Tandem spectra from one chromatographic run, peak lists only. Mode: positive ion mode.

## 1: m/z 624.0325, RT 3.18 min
[622.028,100] / [540.004,10] / [477.989,4]

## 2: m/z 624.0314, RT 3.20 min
[622.028,100] / [540.005,13] / [477.987,5] / [558.015,5] / [475.993,4]

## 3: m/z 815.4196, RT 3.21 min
[342.132,100] / [357.174,95] / [726.376,84] / [371.194,81] / [815.426,73] / [470.264,69] / [541.297,53] / [400.185,51] / [370.210,51] / [329.179,50] / [807.891,47] / [783.373,44] / [637.830,42] / [655.331,42] / [413.158,40] / [286.139,40] / [346.167,39] / [523.287,39] / [276.155,39] / [496.277,39] / [638.311,38] / [330.188,37]

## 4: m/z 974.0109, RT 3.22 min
[342.127,100] / [974.020,85] / [240.133,71] / [413.164,65] / [431.177,36] / [361.140,27] / [241.083,22] / [479.255,21] / [343.236,20] / [599.282,16] / [639.873,16] / [169.095,16] / [639.357,15] / [758.929,15] / [311.166,14] / [647.342,14] / [316.109,13] / [147.110,13] / [758.431,13] / [759.432,13] / [793.961,13] / [674.385,12]

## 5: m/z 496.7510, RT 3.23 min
[110.069,100] / [129.102,91] / [493.201,67] / [460.206,57] / [411.702,55] / [143.117,55] / [235.118,53] / [240.137,53] / [102.053,51] / [356.148,51] / [171.150,50] / [136.076,46] / [412.201,44] / [147.112,44] / [465.200,43] / [171.111,42] / [221.104,41] / [187.141,41] / [241.087,41] / [237.136,40] / [311.140,37] / [330.204,37]

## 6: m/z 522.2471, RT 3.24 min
[110.069,100] / [204.097,96] / [130.048,95] / [422.214,87] / [173.128,78] / [170.045,72] / [120.079,69] / [187.071,65] / [201.121,64] / [155.091,56] / [136.075,52] / [159.076,51] / [266.125,48] / [175.117,47] / [285.153,46] / [226.120,46] / [129.101,45] / [518.305,41] / [257.163,40] / [116.070,39] / [207.109,39] / [394.224,34]

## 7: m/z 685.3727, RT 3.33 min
[200.102,100] / [622.025,43] / [314.146,40] / [425.177,38] / [538.263,36] / [129.066,36] / [217.129,35] / [346.207,30] / [169.094,30] / [442.198,29] / [356.193,29] / [129.104,28] / [408.160,27] / [447.257,27] / [228.132,25] / [297.120,25] / [527.292,23] / [341.212,23] / [555.281,21] / [339.165,21] / [200.136,20] / [311.172,20]

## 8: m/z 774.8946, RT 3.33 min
[342.127,100] / [240.134,64] / [413.165,62] / [169.098,49] / [472.277,33] / [560.317,33] / [259.093,33] / [360.136,31] / [241.082,28] / [241.138,26] / [640.360,26] / [213.083,26] / [559.807,22] / [641.369,22] / [324.118,20] / [102.054,19] / [311.164,18] / [440.252,17] / [141.101,17] / [711.394,17] / [343.134,16] / [431.170,15]

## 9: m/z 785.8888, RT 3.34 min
[785.889,100] / [342.127,53] / [341.182,50] / [360.128,43] / [240.136,43] / [784.348,39] / [472.274,39] / [242.149,38] / [487.273,36] / [783.891,34] / [673.316,34] / [570.814,33] / [141.104,31] / [272.161,31] / [571.291,30] / [784.380,29] / [606.303,29] / [259.091,28] / [129.102,28] / [147.110,27] / [413.165,27] / [169.098,27]

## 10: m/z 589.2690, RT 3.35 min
[157.133,100] / [185.127,47] / [185.165,11] / [158.134,9] / [129.103,8] / [186.129,7] / [201.122,7] / [200.138,6] / [497.206,5] / [187.142,5] / [215.138,5] / [466.149,5] / [420.227,5] / [587.402,5] / [211.109,4] / [147.111,4] / [252.063,4] / [285.155,4]

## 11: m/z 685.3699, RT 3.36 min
[200.102,100] / [622.024,87] / [129.066,65] / [228.133,54] / [275.070,54] / [553.772,52] / [311.162,47] / [209.106,47] / [187.104,44] / [217.127,44] / [439.230,43] / [668.367,42] / [297.123,42] / [425.174,41] / [447.251,39] / [623.028,39] / [102.053,38] / [215.138,38] / [485.231,38] / [230.114,37] / [179.048,37] / [396.197,37]

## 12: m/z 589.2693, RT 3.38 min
[157.133,100] / [185.127,55] / [158.134,18] / [228.137,14] / [185.166,13] / [272.170,12] / [129.103,9] / [213.158,9] / [200.141,8] / [201.120,7] / [250.120,7] / [126.059,7] / [229.121,7] / [143.116,7] / [316.126,6] / [175.119,6] / [287.103,6] / [248.103,6] / [536.218,6] / [181.096,6] / [183.111,6] / [184.108,6]

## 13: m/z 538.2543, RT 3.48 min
[195.088,100] / [129.101,50] / [167.090,47] / [209.138,37] / [187.144,34] / [201.124,34] / [102.055,31] / [215.141,29] / [110.068,29] / [178.061,27] / [120.082,26] / [131.082,26] / [229.121,26] / [358.153,25] / [187.072,24] / [244.164,24] / [231.168,22] / [245.109,22] / [240.093,21] / [143.116,21] / [243.132,21] / [258.115,20]

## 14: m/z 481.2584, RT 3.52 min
[481.259,100] / [173.132,26] / [120.080,22] / [129.102,20] / [110.071,19] / [227.105,16] / [175.116,16] / [209.092,16] / [257.156,16] / [173.094,16] / [102.052,14] / [159.092,14] / [136.075,12] / [259.104,12] / [211.106,12] / [244.167,12] / [223.148,10] / [369.190,10] / [213.084,10] / [241.084,10] / [183.145,10] / [181.107,10]

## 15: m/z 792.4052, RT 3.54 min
[792.406,100] / [416.193,29] / [515.262,28] / [487.257,18] / [214.118,17] / [211.145,16] / [417.196,15] / [285.152,15] / [384.225,14] / [516.264,13] / [578.280,13] / [186.123,11] / [147.111,11] / [302.151,10] / [579.286,10] / [402.179,10] / [503.243,10] / [183.150,9] / [775.400,9] / [470.239,9] / [618.322,9] / [278.154,9]

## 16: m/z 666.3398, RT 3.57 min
[622.029,100] / [215.137,36] / [623.029,28] / [120.082,28] / [476.244,28] / [217.088,23] / [663.876,22] / [157.134,22] / [243.130,21] / [173.122,18] / [245.077,18] / [231.097,18] / [605.290,18] / [664.383,17] / [226.118,17] / [387.158,17] / [171.112,17] / [248.152,16] / [129.101,16] / [396.208,15] / [171.076,14] / [207.112,14]

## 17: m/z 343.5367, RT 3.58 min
[229.153,100] / [120.082,93] / [110.073,48] / [173.128,47] / [185.093,39] / [103.055,38] / [185.162,34] / [255.141,33] / [197.103,31] / [230.150,28] / [156.077,26] / [169.130,25] / [183.151,24] / [134.065,23] / [257.140,23] / [235.116,23] / [201.118,23] / [195.104,23] / [158.092,22] / [174.129,22] / [329.193,22] / [115.089,20]

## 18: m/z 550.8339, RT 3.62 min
[129.101,100] / [314.174,66] / [203.100,56] / [542.321,51] / [130.085,50] / [199.180,46] / [205.097,45] / [201.084,44] / [244.162,42] / [220.110,42] / [201.120,41] / [246.185,41] / [147.113,40] / [159.092,39] / [173.089,38] / [227.174,38] / [171.107,38] / [110.071,38] / [185.127,37] / [468.238,36] / [173.128,34] / [199.104,34]

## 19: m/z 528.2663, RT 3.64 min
[187.143,100] / [209.140,76] / [129.102,64] / [110.072,63] / [201.122,59] / [525.287,59] / [136.073,58] / [237.130,58] / [526.286,51] / [187.104,50] / [407.231,44] / [159.110,41] / [175.117,40] / [211.145,33] / [157.099,33] / [171.111,32] / [220.089,31] / [116.069,31] / [332.204,30] / [188.070,29] / [227.176,29] / [147.119,29]

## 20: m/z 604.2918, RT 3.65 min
[157.133,100] / [185.128,68] / [185.164,38] / [438.184,24] / [213.158,21] / [186.128,19] / [381.161,19] / [199.106,18] / [284.195,18] / [250.123,16] / [241.089,15] / [582.232,15] / [129.100,14] / [439.173,14] / [231.084,13] / [197.132,13] / [525.217,13] / [110.072,13] / [469.165,12] / [215.142,12] / [368.114,12] / [298.118,11]

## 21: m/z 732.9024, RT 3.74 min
[732.904,100] / [215.138,66] / [187.143,60] / [129.102,33] / [625.845,29] / [230.112,28] / [724.408,24] / [228.173,24] / [258.162,22] / [310.211,21] / [197.126,19] / [246.181,19] / [142.124,18] / [676.874,18] / [169.135,17] / [316.186,17] / [345.141,17] / [622.022,16] / [173.126,15] / [724.841,15] / [110.069,14] / [584.262,14]

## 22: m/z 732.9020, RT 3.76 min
[732.901,100] / [187.142,38] / [215.139,32] / [130.086,28] / [310.211,28] / [244.090,27] / [217.079,26] / [286.142,25] / [325.187,25] / [625.840,24] / [244.164,22] / [731.371,21] / [129.101,21] / [569.298,20] / [660.255,20] / [189.089,20] / [459.221,20] / [117.068,19] / [187.110,18] / [195.084,18] / [274.105,18] / [201.125,17]

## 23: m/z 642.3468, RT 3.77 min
[110.069,100] / [602.016,75] / [185.128,73] / [642.354,59] / [541.259,48] / [391.185,48] / [371.155,45] / [105.064,45] / [373.170,45] / [567.241,43] / [541.924,43] / [273.167,42] / [587.257,41] / [136.078,41] / [118.082,39] / [169.098,39] / [197.090,39] / [570.560,39] / [226.116,38] / [570.302,38] / [633.336,37] / [274.139,36]

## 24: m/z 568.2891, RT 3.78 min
[201.125,100] / [136.076,85] / [226.118,67] / [215.140,50] / [187.144,43] / [120.078,38] / [413.154,38] / [137.079,37] / [244.096,35] / [130.067,34] / [155.120,33] / [173.097,32] / [110.072,32] / [167.084,32] / [279.144,31] / [213.095,30] / [262.142,30] / [129.103,29] / [143.117,29] / [235.115,29] / [256.128,29] / [272.158,29]

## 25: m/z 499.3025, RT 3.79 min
[169.134,100] / [272.159,93] / [197.128,71] / [129.102,70] / [136.075,45] / [368.190,43] / [183.148,31] / [197.165,28] / [403.243,25] / [226.124,21] / [358.204,21] / [198.130,21] / [341.216,21] / [228.132,20] / [120.081,20] / [173.128,20] / [143.116,20] / [229.155,19] / [175.113,19] / [441.318,19] / [201.088,19] / [239.082,18]

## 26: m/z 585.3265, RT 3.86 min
[230.076,100] / [129.101,50] / [300.190,39] / [230.150,29] / [583.292,28] / [343.158,25] / [169.097,23] / [141.100,23] / [171.113,20] / [299.172,20] / [428.289,19] / [185.054,18] / [213.050,18] / [186.086,16] / [298.141,16] / [212.068,15] / [195.037,15] / [231.077,13] / [558.009,13] / [136.074,13] / [451.234,13] / [422.225,13]

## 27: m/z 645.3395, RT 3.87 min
[435.190,100] / [150.057,74] / [244.160,69] / [185.090,67] / [251.104,63] / [252.111,59] / [268.129,57] / [215.136,54] / [129.101,50] / [361.244,48] / [185.127,47] / [167.081,45] / [637.331,45] / [286.137,45] / [169.131,43] / [311.175,38] / [367.238,38] / [368.199,38] / [474.335,37] / [173.128,37] / [302.105,37] / [159.115,36]

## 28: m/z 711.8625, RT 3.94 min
[229.154,100] / [185.164,38] / [213.160,11] / [230.157,10] / [328.184,10] / [452.232,8] / [353.156,7] / [252.109,7] / [229.119,6] / [239.113,6] / [186.167,6] / [110.069,5] / [583.790,5]

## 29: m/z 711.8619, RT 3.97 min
[229.154,100] / [185.164,55] / [213.160,24] / [230.158,18] / [328.185,15] / [452.225,14] / [252.107,11] / [110.071,11] / [129.100,10] / [229.115,9] / [353.152,8] / [239.110,8] / [215.140,7] / [186.168,7] / [183.146,7] / [622.039,7] / [424.222,6] / [333.163,6] / [579.316,6] / [637.285,6] / [583.784,6] / [598.288,5]

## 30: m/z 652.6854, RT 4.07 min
[244.163,100] / [325.187,90] / [171.111,87] / [129.101,84] / [568.340,72] / [584.331,70] / [493.209,57] / [143.117,54] / [181.095,54] / [327.125,53] / [199.106,52] / [337.150,50] / [211.145,49] / [358.210,49] / [320.159,46] / [424.146,45] / [639.371,42] / [575.818,42] / [465.210,42] / [169.096,42] / [203.102,41] / [147.110,40]

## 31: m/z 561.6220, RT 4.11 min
[200.140,100] / [215.138,71] / [183.149,71] / [110.069,70] / [470.732,64] / [129.099,61] / [120.081,49] / [211.139,49] / [225.105,49] / [311.065,48] / [448.735,47] / [201.123,45] / [440.224,44] / [371.205,44] / [234.146,43] / [140.071,41] / [228.129,41] / [435.203,40] / [425.224,39] / [170.090,38] / [217.129,38] / [136.074,34]

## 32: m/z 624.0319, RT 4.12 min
[622.028,100] / [540.005,11] / [477.988,5]

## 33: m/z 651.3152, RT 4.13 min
[129.101,100] / [187.107,68] / [201.121,63] / [316.151,62] / [110.072,61] / [215.138,54] / [143.117,51] / [346.150,43] / [568.342,43] / [272.171,40] / [264.098,40] / [639.374,39] / [173.130,38] / [258.148,35] / [150.053,34] / [181.101,34] / [230.050,33] / [412.164,33] / [141.070,33] / [373.161,33] / [211.143,30] / [329.180,30]

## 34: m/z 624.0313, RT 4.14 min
[622.029,100] / [540.005,11] / [477.987,4]

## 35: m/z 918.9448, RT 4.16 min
[628.341,100] / [399.200,94] / [300.130,93] / [186.085,53] / [371.199,39] / [629.346,37] / [175.118,33] / [361.182,32] / [495.256,26] / [467.253,21] / [484.283,21] / [328.167,20] / [791.399,20] / [354.180,19] / [355.183,19] / [513.281,19] / [283.104,18] / [272.133,18] / [198.085,17] / [382.177,17] / [311.138,17] / [301.131,16]

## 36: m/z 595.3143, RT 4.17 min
[201.123,100] / [129.101,54] / [110.070,51] / [120.082,48] / [200.134,46] / [202.128,45] / [229.118,40] / [308.173,38] / [211.145,37] / [141.063,33] / [564.316,32] / [590.290,29] / [136.073,28] / [262.151,28] / [454.232,28] / [355.152,27] / [548.273,26] / [144.115,26] / [208.073,26] / [228.129,26] / [584.314,25] / [215.137,25]

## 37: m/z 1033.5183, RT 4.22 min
[435.192,100] / [599.331,67] / [486.255,42] / [436.188,42] / [415.217,39] / [506.224,38] / [1033.514,36] / [581.333,27] / [357.219,26] / [600.341,26] / [397.207,23] / [510.290,22] / [571.340,19] / [528.304,19] / [286.180,18] / [529.300,18] / [233.094,18] / [601.341,17] / [243.133,16] / [487.252,16] / [413.266,15] / [507.223,15]

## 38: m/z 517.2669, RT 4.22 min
[326.164,100] / [215.139,94] / [129.103,83] / [130.105,65] / [213.085,63] / [429.275,60] / [197.128,57] / [150.057,51] / [120.079,50] / [185.090,49] / [225.101,45] / [201.122,43] / [110.072,42] / [308.160,41] / [187.106,41] / [357.213,41] / [233.094,40] / [244.166,39] / [302.139,37] / [173.127,36] / [498.298,36] / [226.119,35]

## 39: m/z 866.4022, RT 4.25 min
[866.398,100] / [333.192,26] / [120.079,14] / [159.091,14] / [263.101,14] / [376.148,13] / [491.260,12] / [433.171,9] / [334.193,9] / [320.122,8] / [516.203,8] / [606.285,6] / [702.287,6] / [316.168,6] / [534.215,6] / [506.230,6] / [327.144,6] / [492.266,5] / [288.168,5] / [753.356,5] / [261.122,5] / [434.237,5]

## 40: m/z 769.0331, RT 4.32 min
[235.108,100] / [220.092,42] / [229.153,37] / [120.081,31] / [203.064,31] / [133.061,30] / [185.165,28] / [263.100,25] / [189.069,22] / [213.161,17] / [661.325,17] / [346.134,16] / [458.249,16] / [130.062,16] / [353.157,15] / [277.113,15] / [411.158,14] / [214.157,14] / [216.098,14] / [767.414,13] / [242.149,13] / [712.375,13]

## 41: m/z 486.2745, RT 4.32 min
[136.076,100] / [120.079,79] / [200.137,72] / [175.116,57] / [201.123,53] / [294.166,46] / [249.147,45] / [215.140,42] / [187.144,41] / [110.072,40] / [129.101,40] / [277.140,39] / [187.103,38] / [242.148,35] / [401.280,35] / [233.152,34] / [139.095,33] / [311.168,33] / [366.137,33] / [183.114,33] / [171.113,32] / [147.076,32]

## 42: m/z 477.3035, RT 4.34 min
[284.124,100] / [199.180,77] / [155.082,52] / [227.174,47] / [397.208,44] / [187.145,30] / [129.101,27] / [440.242,24] / [285.127,23] / [331.234,22] / [369.211,20] / [256.133,19] / [300.154,16] / [156.084,13] / [110.071,13] / [228.176,13] / [218.148,11] / [307.675,11] / [215.139,10] / [243.135,10] / [447.259,10] / [187.071,10]

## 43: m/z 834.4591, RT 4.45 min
[227.104,100] / [521.259,84] / [340.185,71] / [834.451,68] / [213.158,62] / [622.308,47] / [199.107,43] / [229.153,41] / [540.308,35] / [522.269,31] / [635.381,29] / [186.089,28] / [201.119,28] / [295.165,28] / [242.155,28] / [341.184,28] / [653.378,28] / [423.237,27] / [474.260,26] / [102.050,26] / [215.134,26] / [243.136,26]

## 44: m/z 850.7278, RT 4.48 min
[850.726,100] / [120.080,87] / [129.104,39] / [235.116,25] / [276.150,24] / [259.144,23] / [114.057,22] / [159.091,22] / [757.654,22] / [759.020,22] / [263.099,22] / [725.696,22] / [845.021,21] / [243.126,21] / [378.168,21] / [845.079,20] / [217.138,20] / [554.339,20] / [198.090,19] / [844.408,19] / [130.088,19] / [213.086,19]

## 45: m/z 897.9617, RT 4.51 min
[229.154,100] / [260.121,50] / [242.111,49] / [345.212,46] / [373.203,34] / [897.958,22] / [353.155,21] / [270.175,21] / [346.220,21] / [774.892,20] / [230.157,19] / [351.177,19] / [579.321,19] / [201.124,18] / [454.262,18] / [270.141,18] / [453.221,18] / [783.888,17] / [175.104,16] / [444.281,16] / [120.080,15] / [136.072,15]

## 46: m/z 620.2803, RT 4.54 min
[540.005,100] / [558.017,35] / [477.989,34] / [475.992,26] / [393.970,26] / [455.986,23] / [415.972,17] / [413.976,16] / [331.953,13] / [541.009,13] / [269.937,10] / [457.980,9] / [351.959,8] / [287.948,6] / [373.965,6] / [391.974,5] / [478.985,5] / [353.956,5] / [476.993,5] / [289.945,5] / [352.944,5] / [414.960,5]

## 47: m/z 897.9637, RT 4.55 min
[229.154,100] / [345.212,54] / [530.276,35] / [201.125,32] / [216.098,31] / [260.121,30] / [185.091,29] / [213.086,29] / [781.383,28] / [454.252,26] / [316.113,26] / [380.143,25] / [169.131,25] / [373.206,24] / [432.136,24] / [670.885,24] / [440.251,24] / [770.726,24] / [242.114,23] / [896.416,23] / [251.107,23] / [199.113,22]

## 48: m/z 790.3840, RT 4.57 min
[272.160,100] / [419.229,91] / [517.276,89] / [136.078,86] / [242.150,67] / [235.105,63] / [350.135,57] / [489.279,57] / [259.177,48] / [197.132,43] / [788.437,43] / [215.142,37] / [370.206,34] / [207.115,32] / [171.115,30] / [472.254,30] / [169.092,28] / [120.083,28] / [276.135,28] / [213.083,27] / [146.093,27] / [660.326,26]

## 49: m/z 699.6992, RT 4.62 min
[185.166,100] / [129.100,54] / [260.124,53] / [213.159,49] / [371.192,38] / [242.149,35] / [243.133,31] / [340.198,28] / [215.137,26] / [258.107,25] / [212.102,21] / [186.166,18] / [599.313,18] / [181.096,17] / [323.168,15] / [619.810,15] / [358.167,15] / [158.137,15] / [259.121,15] / [355.209,15] / [157.131,14] / [240.096,14]

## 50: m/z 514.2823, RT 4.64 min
[201.125,100] / [213.085,92] / [143.079,79] / [301.187,59] / [129.099,54] / [441.196,54] / [229.119,53] / [110.069,50] / [244.158,47] / [173.128,45] / [183.109,45] / [326.172,43] / [344.147,37] / [191.084,32] / [429.282,31] / [185.092,30] / [230.117,30] / [302.188,30] / [138.093,28] / [155.081,28] / [227.112,28] / [339.204,28]

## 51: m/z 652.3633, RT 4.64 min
[213.157,100] / [288.201,62] / [199.107,57] / [495.765,50] / [136.078,38] / [185.164,37] / [496.262,33] / [227.101,29] / [173.127,27] / [546.794,27] / [201.121,25] / [328.150,25] / [120.083,24] / [546.284,24] / [650.339,24] / [129.102,24] / [314.204,23] / [440.287,22] / [175.115,22] / [229.152,22] / [488.276,22] / [261.129,21]

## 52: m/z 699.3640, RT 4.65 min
[185.164,100] / [260.123,98] / [213.160,74] / [312.194,60] / [215.138,58] / [340.196,57] / [599.309,52] / [243.137,50] / [230.113,48] / [129.101,44] / [371.191,44] / [242.149,40] / [120.077,39] / [181.098,38] / [183.148,35] / [185.092,33] / [195.079,32] / [699.355,32] / [323.172,31] / [212.101,30] / [229.118,30] / [372.196,30]

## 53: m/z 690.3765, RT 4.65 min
[244.164,100] / [120.081,83] / [235.108,67] / [690.380,60] / [277.115,54] / [215.137,53] / [187.105,51] / [207.111,50] / [297.159,48] / [129.105,46] / [201.121,44] / [500.264,42] / [364.149,42] / [212.102,40] / [159.114,39] / [316.168,39] / [334.142,39] / [562.292,39] / [669.353,38] / [656.377,37] / [261.141,34] / [197.130,34]

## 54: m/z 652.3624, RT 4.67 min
[227.101,100] / [495.768,96] / [213.161,78] / [185.163,63] / [136.077,60] / [110.069,54] / [229.116,48] / [201.121,47] / [147.108,44] / [497.268,38] / [496.264,36] / [141.063,36] / [441.234,35] / [314.215,35] / [260.136,34] / [288.202,34] / [202.084,32] / [340.193,32] / [129.100,30] / [199.110,30] / [398.235,30] / [225.098,28]

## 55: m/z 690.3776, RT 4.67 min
[120.080,100] / [244.166,95] / [129.103,83] / [215.138,55] / [159.090,54] / [226.155,50] / [197.125,50] / [226.120,45] / [268.167,44] / [187.106,41] / [199.139,39] / [277.119,38] / [219.106,34] / [244.123,34] / [215.108,33] / [173.129,31] / [251.106,30] / [130.087,30] / [240.139,29] / [657.371,29] / [207.111,27] / [428.249,27]

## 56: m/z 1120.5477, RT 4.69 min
[628.328,100] / [1120.543,64] / [380.144,39] / [629.330,34] / [497.237,28] / [398.166,27] / [498.238,23] / [989.455,22] / [251.103,20] / [890.382,16] / [741.403,15] / [494.224,15] / [493.231,13] / [399.171,12] / [287.136,11] / [891.398,11] / [610.312,10] / [213.085,9] / [381.149,9] / [990.459,8] / [480.215,8] / [223.107,8]

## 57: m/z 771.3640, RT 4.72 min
[658.280,100] / [658.780,87] / [199.181,46] / [659.281,41] / [302.151,40] / [652.296,31] / [227.172,29] / [155.081,27] / [659.783,20] / [405.196,20] / [120.080,17] / [251.118,15] / [136.077,12] / [660.283,12] / [279.121,11] / [653.299,11] / [104.051,11] / [303.161,10] / [357.173,10] / [631.947,10] / [129.099,10] / [252.129,10]

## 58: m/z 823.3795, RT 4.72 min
[334.152,100] / [306.157,96] / [217.118,85] / [175.088,66] / [463.199,62] / [159.090,51] / [316.131,41] / [464.198,35] / [534.271,31] / [332.145,27] / [308.169,25] / [187.085,25] / [639.264,25] / [640.267,24] / [213.090,24] / [823.379,24] / [120.079,23] / [562.266,22] / [288.134,21] / [126.056,20] / [185.127,20] / [656.295,20]

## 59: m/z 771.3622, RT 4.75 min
[658.280,100] / [658.783,75] / [302.149,50] / [155.080,44] / [659.780,35] / [199.179,29] / [659.278,27] / [120.080,27] / [227.174,24] / [423.232,17] / [127.088,16] / [129.103,14] / [660.293,13] / [175.116,12] / [652.307,12] / [343.141,11] / [303.151,10] / [406.204,10] / [104.053,10] / [228.174,9] / [274.153,9] / [336.134,9]

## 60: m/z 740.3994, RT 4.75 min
[171.110,100] / [387.274,88] / [300.153,85] / [427.254,78] / [217.120,76] / [120.080,76] / [685.438,64] / [136.076,64] / [175.114,58] / [628.341,57] / [201.120,54] / [740.401,46] / [102.056,43] / [143.116,43] / [187.076,43] / [129.103,42] / [411.256,39] / [265.114,36] / [211.140,35] / [247.103,35] / [274.187,34] / [629.329,34]

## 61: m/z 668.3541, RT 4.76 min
[622.027,100] / [187.143,34] / [215.137,25] / [129.100,23] / [173.129,23] / [524.258,22] / [120.078,21] / [136.074,20] / [183.146,19] / [188.145,18] / [226.114,18] / [159.088,17] / [130.063,16] / [357.146,16] / [485.206,16] / [623.036,16] / [156.101,15] / [555.290,15] / [565.774,15] / [200.134,14] / [101.069,14] / [198.090,14]

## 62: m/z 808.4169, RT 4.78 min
[157.132,100] / [185.126,94] / [361.221,63] / [242.109,59] / [201.123,59] / [298.213,58] / [120.080,57] / [229.121,54] / [243.138,54] / [129.101,53] / [260.132,48] / [286.139,48] / [441.284,47] / [175.117,43] / [173.125,43] / [784.350,42] / [159.075,42] / [428.221,41] / [400.223,40] / [657.294,39] / [608.281,38] / [754.432,38]

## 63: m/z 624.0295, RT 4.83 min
[622.029,100] / [540.005,13] / [477.990,5] / [558.013,4]

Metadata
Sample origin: Mus musculus
MS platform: maXis
Preparation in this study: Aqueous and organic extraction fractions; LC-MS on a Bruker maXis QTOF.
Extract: aqueous
Title: Mouse dataset
Tags: Mouse
